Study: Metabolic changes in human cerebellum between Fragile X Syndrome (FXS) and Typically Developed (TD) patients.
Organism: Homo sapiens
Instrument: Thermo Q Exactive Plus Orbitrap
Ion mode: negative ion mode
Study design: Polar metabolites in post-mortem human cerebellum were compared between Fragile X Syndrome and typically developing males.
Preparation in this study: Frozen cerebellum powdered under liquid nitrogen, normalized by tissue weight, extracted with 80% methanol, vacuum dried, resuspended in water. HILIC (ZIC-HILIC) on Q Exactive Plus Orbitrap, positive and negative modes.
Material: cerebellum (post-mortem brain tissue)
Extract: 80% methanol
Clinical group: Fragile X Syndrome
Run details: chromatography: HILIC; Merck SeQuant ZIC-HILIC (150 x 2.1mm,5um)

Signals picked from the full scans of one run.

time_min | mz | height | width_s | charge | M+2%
8.76 | 247.970 | 4.8e4 | 10 | - | -
8.76 | 488.163 | 3.2e4 | 8 | - | -
8.76 | 586.058 | 2.9e4 | 9 | 1 | 45
8.76 | 399.058 | 2.6e4 | 10 | - | -
8.76 | 203.979 | 2.4e4 | 6 | - | -
8.76 | 220.101 | 2.3e4 | 19 | - | -
8.76 | 419.017 | 2.3e4 | 7 | - | -
8.76 | 361.102 | 2.2e4 | 4 | - | -
8.76 | 139.006 | 2.1e4 | 10 | - | -
8.76 | 366.914 | 1.9e4 | 7 | - | -
8.76 | 553.988 | 1.9e4 | 9 | - | -
8.76 | 352.017 | 1.8e4 | 9 | - | -
8.77 | 382.101 | 7.6e4 | 10 | 1 | -
8.77 | 357.134 | 5.8e4 | 12 | 1 | -
8.77 | 540.037 | 3.6e4 | 9 | - | -
8.77 | 411.009 | 2.2e4 | 9 | 1 | -
8.79 | 107.035 | 1.8e5 | 4 | - | -
8.79 | 115.002 | 1.6e5 | 6 | - | -
8.79 | 383.084 | 1.2e5 | 9 | 1 | -
8.79 | 132.056 | 8.0e4 | 6 | - | -
8.79 | 173.964 | 5.6e4 | 6 | - | -
8.79 | 417.022 | 5.6e4 | 8 | - | -
8.79 | 350.016 | 4.9e4 | 9 | - | -
8.79 | 169.086 | 4.4e4 | 29 | - | -
8.79 | 122.035 | 4.2e4 | 4 | - | -
8.79 | 110.984 | 3.7e4 | 10 | - | -
8.79 | 199.986 | 3.6e4 | 12 | - | -
8.79 | 311.980 | 3.4e4 | 6 | - | -
8.79 | 139.980 | 2.7e4 | 7 | - | -
8.79 | 105.045 | 2.5e4 | 6 | - | -
8.79 | 305.019 | 2.5e4 | 9 | - | -
8.79 | 94.029 | 2.3e4 | 15 | - | -
8.79 | 425.137 | 2.1e4 | 12 | - | -
8.79 | 556.010 | 2.0e4 | 10 | - | -
8.79 | 451.087 | 2.0e4 | 7 | - | -
8.79 | 556.166 | 2.0e4 | 9 | - | -
8.79 | 293.100 | 2.0e4 | 6 | - | -
8.79 | 351.014 | 1.0e5 | 9 | - | -
8.79 | 551.992 | 2.3e4 | 9 | 1 | -
8.81 | 219.976 | 1.8e5 | 13 | - | -
8.81 | 174.114 | 1.1e5 | 7 | - | -
8.81 | 275.964 | 1.1e5 | 13 | - | -
8.81 | 147.042 | 8.1e4 | 12 | - | -
8.81 | 78.958 | 4.6e4 | 10 | - | -
8.81 | 201.965 | 4.0e4 | 13 | - | -
8.81 | 389.097 | 2.9e4 | 7 | - | -
8.81 | 448.945 | 2.7e4 | 12 | - | -
8.81 | 155.070 | 2.5e4 | 19 | - | -
8.81 | 568.032 | 2.2e4 | 9 | - | -
8.81 | 100.003 | 2.0e4 | 20 | - | -
8.81 | 283.229 | 1.9e4 | 15 | - | -
8.81 | 359.050 | 4.5e4 | 9 | 1 | 10
8.81 | 329.112 | 2.7e4 | 10 | - | -
8.83 | 123.044 | 1.3e5 | 509 | - | -
8.83 | 221.971 | 6.1e4 | 13 | - | -
8.83 | 411.079 | 6.1e4 | 7 | 1 | -
8.83 | 365.058 | 5.7e4 | 10 | 1 | -
8.83 | 220.974 | 4.7e4 | 12 | - | -
8.83 | 381.032 | 3.1e4 | 10 | - | -
8.83 | 546.050 | 3.1e4 | 9 | 1 | 54
8.83 | 101.034 | 2.8e4 | 10 | - | -
8.83 | 378.011 | 2.6e4 | 10 | - | -
8.83 | 201.113 | 2.6e4 | 7 | - | -
8.83 | 111.044 | 2.6e4 | 7 | - | -
8.83 | 267.073 | 2.4e4 | 13 | - | -
8.83 | 146.060 | 2.1e4 | 9 | - | -
8.83 | 186.114 | 2.1e4 | 15 | - | -
8.83 | 241.144 | 1.8e4 | 4 | - | -
8.84 | 385.129 | 2.5e4 | 10 | - | -
8.86 | 115.003 | 2.0e5 | 12 | - | -
8.86 | 112.039 | 1.8e5 | 15 | - | -
8.86 | 101.060 | 1.5e5 | 102 | - | -
8.86 | 349.089 | 4.4e4 | 9 | - | -
8.86 | 398.996 | 3.7e4 | 10 | - | -
8.86 | 524.067 | 3.6e4 | 9 | 1 | 32
8.86 | 126.030 | 2.1e4 | 16 | - | -
8.86 | 377.014 | 5.8e4 | 10 | - | -
8.86 | 259.019 | 3.8e4 | 20 | - | -
8.86 | 379.009 | 2.2e4 | 10 | - | -
8.86 | 486.217 | 2.0e4 | 15 | 1 | -
8.86 | 500.233 | 1.8e4 | 15 | - | -
8.88 | 244.059 | 2.0e5 | 12 | - | -
8.88 | 387.045 | 4.0e4 | 8 | - | -
8.88 | 291.951 | 3.7e4 | 10 | - | -
8.88 | 122.024 | 3.5e4 | 89 | - | -
8.88 | 144.066 | 3.0e4 | 6 | - | -
8.88 | 122.984 | 2.0e4 | 12 | - | -
8.88 | 99.007 | 1.9e4 | 6 | - | -
8.88 | 147.028 | 1.9e4 | 6 | - | -
8.89 | 335.003 | 1.3e5 | 8 | 1 | 32
8.89 | 301.066 | 5.4e4 | 10 | - | -
8.89 | 358.981 | 1.9e4 | 10 | - | -
8.91 | 96.968 | 2.0e5 | 18 | - | -
8.91 | 174.087 | 1.9e5 | 12 | - | -
8.91 | 182.058 | 1.4e5 | 15 | - | -
8.91 | 131.082 | 1.3e5 | 13 | - | -
8.91 | 174.028 | 1.0e5 | 13 | - | -
8.91 | 174.055 | 7.8e4 | 4 | - | -
8.91 | 256.963 | 7.2e4 | 10 | - | -
8.91 | 131.034 | 5.7e4 | 39 | - | -
8.91 | 510.052 | 3.1e4 | 6 | 1 | 38
8.91 | 143.034 | 2.6e4 | 22 | - | -
8.91 | 122.032 | 2.5e4 | 15 | - | -
8.91 | 393.053 | 2.4e4 | 10 | - | -
8.91 | 351.094 | 2.4e4 | 8 | - | -
8.91 | 126.055 | 2.2e4 | 39 | - | -
8.91 | 228.064 | 2.0e4 | 8 | - | -
8.91 | 272.975 | 1.9e4 | 13 | - | -
8.91 | 532.034 | 1.8e4 | 7 | - | -
8.91 | 356.985 | 4.5e4 | 10 | - | -
8.93 | 196.022 | 2.0e5 | 12 | - | -
8.93 | 174.063 | 7.6e4 | 13 | - | -
8.93 | 174.018 | 4.9e4 | 13 | - | -
8.93 | 211.996 | 4.9e4 | 12 | - | -
8.93 | 313.959 | 4.8e4 | 12 | 1 | -
8.93 | 156.066 | 2.5e4 | 26 | - | -
8.93 | 364.993 | 2.3e4 | 9 | - | -
8.93 | 336.001 | 2.1e4 | 6 | - | -
8.93 | 496.036 | 2.0e4 | 7 | - | -
8.93 | 351.042 | 2.0e4 | 9 | - | -
8.93 | 142.050 | 1.9e4 | 15 | - | -
8.94 | 362.998 | 6.0e4 | 9 | - | -
8.94 | 345.035 | 2.1e4 | 9 | - | -
8.96 | 129.055 | 1.6e5 | 139 | - | -
8.96 | 329.061 | 1.3e5 | 8 | 1 | -
8.96 | 91.029 | 7.9e4 | 6 | - | -
8.96 | 300.049 | 5.8e4 | 22 | 1 | -
8.96 | 120.056 | 5.5e4 | 6 | - | -
8.96 | 160.061 | 5.5e4 | 10 | - | -
8.96 | 92.024 | 3.8e4 | 13 | - | -
8.96 | 82.028 | 3.7e4 | 9 | - | -
8.96 | 147.029 | 3.2e4 | 6 | - | -
8.96 | 236.015 | 2.8e4 | 9 | - | -
8.96 | 269.953 | 2.1e4 | 7 | - | -
8.96 | 197.154 | 2.1e4 | 44 | - | -
8.96 | 138.019 | 2.0e4 | 12 | - | -
8.96 | 207.139 | 1.9e4 | 6 | - | -
8.96 | 228.976 | 1.8e4 | 10 | - | -
8.96 | 384.980 | 3.0e4 | 9 | - | -
8.98 | 143.915 | 1.7e5 | 61 | - | -
8.98 | 115.039 | 1.5e5 | 85 | - | -
8.98 | 206.958 | 1.4e5 | 12 | - | -
8.98 | 322.983 | 5.4e4 | 9 | 1 | 10
8.98 | 209.953 | 4.9e4 | 12 | - | -
8.98 | 97.028 | 3.9e4 | 16 | - | -
8.98 | 233.955 | 2.9e4 | 12 | - | -
8.98 | 133.065 | 2.8e4 | 13 | - | -
8.98 | 229.961 | 2.3e4 | 9 | - | -
8.98 | 136.996 | 1.9e4 | 16 | - | -
8.98 | 287.907 | 1.9e4 | 12 | - | -
8.98 | 420.913 | 1.9e4 | 9 | - | -
8.98 | 191.019 | 1.8e4 | 9 | - | -
8.98 | 558.065 | 2.2e4 | 12 | - | -
9.00 | 143.975 | 1.3e5 | 10 | - | -
9.00 | 320.988 | 1.2e5 | 9 | - | -
9.00 | 287.050 | 6.5e4 | 8 | 1 | -
9.00 | 342.970 | 4.9e4 | 7 | - | -
9.00 | 143.959 | 4.7e4 | 10 | - | -
9.00 | 169.985 | 4.3e4 | 12 | - | -
9.00 | 125.964 | 3.9e4 | 9 | - | -
9.00 | 217.008 | 3.0e4 | 6 | - | -
9.00 | 216.013 | 2.4e4 | 12 | - | -
9.00 | 344.965 | 2.3e4 | 9 | - | -
9.00 | 183.102 | 2.2e4 | 12 | - | -
9.00 | 259.977 | 2.2e4 | 9 | - | -
9.00 | 394.135 | 2.1e4 | 7 | - | -
9.00 | 185.056 | 1.9e4 | 10 | - | -
9.00 | 82.960 | 1.8e4 | 10 | - | -
9.00 | 297.280 | 1.7e4 | 7 | - | -
9.01 | 232.955 | 2.4e4 | 9 | - | -
9.01 | 428.072 | 2.0e4 | 9 | - | -
9.01 | 394.918 | 1.7e4 | 9 | - | -
9.03 | 339.040 | 1.6e5 | 9 | 1 | -
9.03 | 216.853 | 1.3e5 | 38 | - | -
9.03 | 242.873 | 8.0e4 | 47 | - | -
9.03 | 236.870 | 7.9e4 | 47 | - | -
9.03 | 194.004 | 6.3e4 | 12 | - | -
9.03 | 271.948 | 5.1e4 | 9 | - | -
9.03 | 261.097 | 4.9e4 | 9 | - | -
9.03 | 96.976 | 3.1e4 | 48 | - | -
9.03 | 305.886 | 2.7e4 | 11 | - | -
9.03 | 293.914 | 2.7e4 | 9 | - | -
9.03 | 209.978 | 2.0e4 | 9 | - | -
9.03 | 245.953 | 1.8e4 | 9 | - | -
9.03 | 271.933 | 3.6e4 | 9 | - | -
9.05 | 171.006 | 1.2e5 | 12 | 1 | -
9.05 | 340.796 | 3.9e4 | 19 | - | -
9.05 | 338.795 | 3.3e4 | 12 | - | -
9.05 | 116.923 | 3.2e4 | 9 | - | -
9.05 | 217.854 | 3.1e4 | 13 | - | -
9.05 | 200.173 | 2.1e4 | 37 | - | -
9.05 | 259.819 | 1.8e4 | 10 | - | -
9.08 | 217.083 | 4.6e4 | 10 | - | -
9.08 | 334.798 | 3.2e4 | 9 | - | -
9.08 | 199.850 | 2.7e4 | 10 | - | -
9.08 | 339.796 | 2.6e4 | 13 | - | -
9.08 | 256.846 | 2.3e4 | 39 | - | -
9.08 | 132.899 | 2.2e4 | 15 | - | -
9.08 | 92.024 | 2.0e4 | 6 | - | -
9.10 | 239.871 | 7.4e4 | 47 | - | -
